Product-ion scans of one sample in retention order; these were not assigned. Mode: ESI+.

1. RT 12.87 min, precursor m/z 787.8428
strong (>30%): 158.967 226.951 294.947
medium (5-30%): 176.040 197.077 200.951 227.951 242.927 243.942 259.931 286.927 291.218 310.929 366.054 378.911 379.916 380.936 413.252 430.911 435.155 446.908 447.912 461.288 464.898 488.864 498.881 511.918 514.889 515.893 516.924 518.962 530.858 634.857 642.850 717.516 768.688

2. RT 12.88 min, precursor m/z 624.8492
strong (>30%): 200.956 216.925 226.953
medium (5-30%): 132.918 158.966 197.972 198.959 201.962 217.917 218.919 222.934 227.963 228.953 230.927 270.976 284.911 286.904 294.944 308.219 336.935 343.141 352.899 354.891 356.917 366.911 394.899 404.904 422.884 446.903 476.886 502.868 506.856 509.135 550.286 559.385 622.397

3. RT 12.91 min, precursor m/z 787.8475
strong (>30%): 226.949 243.939 336.926
medium (5-30%): 145.955 158.962 174.951 200.948 217.268 242.943 294.935 311.877 311.926 354.888 362.928 363.923 378.908 379.907 380.918 381.182 393.361 396.882 430.917 446.898 447.908 465.193 472.890 488.863 540.858 566.888 598.929 600.859 634.900 653.529 676.855 683.797 784.437

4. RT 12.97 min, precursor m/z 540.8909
strong (>30%): 200.952 336.927
medium (5-30%): 129.982 132.964 150.127 184.005 189.093 197.980 200.125 201.953 202.966 226.952 235.125 264.928 265.961 268.939 268.966 269.960 270.977 281.128 309.198 333.943 337.923 366.896 367.163 379.339 404.913 408.774 410.292 422.875 430.906 447.896 498.281 537.818 538.589 539.333

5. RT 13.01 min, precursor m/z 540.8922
strong (>30%): 200.952
medium (5-30%): 129.986 134.018 158.965 162.936 182.960 194.091 201.956 226.953 230.927 241.043 243.935 268.958 273.112 291.185 294.932 310.927 315.958 345.140 380.202 380.280 398.182 399.860 400.895 403.242 425.185 499.381 506.814 538.411 539.317
weak (<5%): 204.227 253.035

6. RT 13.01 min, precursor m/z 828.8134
strong (>30%): 158.965 200.953 226.953 352.898 420.889
medium (5-30%): 138.026 176.073 216.923 227.963 270.982 282.994 284.906 294.939 311.924 326.059 336.925 354.893 355.071 362.928 377.042 378.822 404.926 422.885 430.914 462.894 472.908 490.870 507.230 508.841 554.864 556.867 614.812 638.847 653.905 664.127 824.785

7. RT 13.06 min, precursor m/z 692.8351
strong (>30%): 216.923 218.918 226.952
medium (5-30%): 90.977 135.001 158.967 162.931 200.954 227.954 265.960 284.899 294.937 323.270 325.011 336.931 352.894 353.928 362.928 404.913 410.851 416.140 418.986 422.890 427.198 430.924 448.379 472.895 473.894 482.161 488.871 498.910 502.877 533.882 538.883 595.844 676.395

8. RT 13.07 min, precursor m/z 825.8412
strong (>30%): 226.953
medium (5-30%): 140.969 158.964 192.918 227.955 243.947 265.960 294.939 301.127 352.892 362.925 365.230 370.961 397.262 418.897 420.885 430.915 489.897 490.879 498.906 501.893 503.888 556.852 566.886 608.841 608.884 615.286 624.851 625.876 691.028 692.831 693.851 744.847 754.434 754.855 814.836

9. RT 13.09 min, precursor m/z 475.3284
strong (>30%): 475.324
medium (5-30%): 135.003 200.955
weak (<5%): 123.041 158.962 162.943 174.957 184.898 200.067 226.951 243.944 295.045 309.136 310.930 326.070 343.171 355.070 360.102 362.238 383.269 428.090 469.062 471.479 472.274 472.322 473.296 473.395

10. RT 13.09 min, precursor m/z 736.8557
strong (>30%): 226.952 362.921 430.920 431.900
medium (5-30%): 135.006 158.968 163.037 216.926 294.945 302.932 311.934 321.058 326.900 336.941 362.280 382.284 393.300 394.894 395.882 404.910 463.890 472.889 472.919 500.897 507.125 530.852 535.049 540.900 566.903 570.878 634.862 680.837 694.846 702.851 708.828 735.266

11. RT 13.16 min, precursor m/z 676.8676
strong (>30%): 200.953 226.953 336.926
medium (5-30%): 158.966 159.970 175.988 201.971 202.957 217.075 242.927 268.951 270.981 294.943 308.898 310.933 337.926 338.927 362.905 362.930 374.880 404.913 405.927 406.922 406.950 430.919 440.885 442.866 446.900 491.301 495.873 502.708 530.813 539.926 585.892 656.073 674.341

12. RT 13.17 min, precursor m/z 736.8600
strong (>30%): 226.951 430.916
medium (5-30%): 158.960 227.003 317.161 328.897 336.937 362.926 363.926 378.891 381.246 394.876 396.880 398.894 413.156 416.872 419.805 463.904 464.899 466.887 467.886 472.902 472.945 503.900 530.859 532.865 534.872 556.810 566.929 598.837 599.867 634.872 635.879 651.656 668.580 702.874

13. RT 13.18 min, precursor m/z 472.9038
strong (>30%): 158.965 200.953 226.943
medium (5-30%): 135.005 144.067 162.941 168.932 174.952 198.925 203.976 220.939 240.922 242.937 259.126 262.882 266.905 272.947 288.149 302.886 306.886 310.891 310.940 312.876 326.163 330.899 335.184 337.915 350.863 362.173 364.229 428.213 471.215 471.258 471.330

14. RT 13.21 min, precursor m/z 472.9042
strong (>30%): 200.952
medium (5-30%): 135.001 142.937 158.968 159.967 191.064 198.931 200.061 201.960 210.933 222.985 238.919 248.908 248.945 256.904 292.900 294.895 306.896 307.023 310.919 316.864 334.879 346.887 346.953 359.064 360.899 362.936 375.062 392.859 402.866 408.900 436.864 439.209 452.814

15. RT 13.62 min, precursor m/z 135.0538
strong (>30%): 121.088
medium (5-30%): 91.056 97.994 103.058 105.078 106.064 108.082 114.998 118.065 120.083 122.095

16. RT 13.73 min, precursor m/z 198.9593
strong (>30%): 122.949 140.959 174.978 176.980
medium (5-30%): 96.939 99.084 101.948 112.956 112.992 113.961 118.943 120.954 123.946 124.834 134.941 135.916 138.956 139.948 141.961 150.956 150.978 155.968 156.970 157.160 157.962 158.968 168.963 180.957 194.907 194.991
weak (<5%): 97.929 131.971

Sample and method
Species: Acropora yongei
Mass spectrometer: maXis
Material: coral tissue extract
Extract: 70% methanol
Method: C18 UPLC, positive ESI, maXis Q-TOF
Dataset: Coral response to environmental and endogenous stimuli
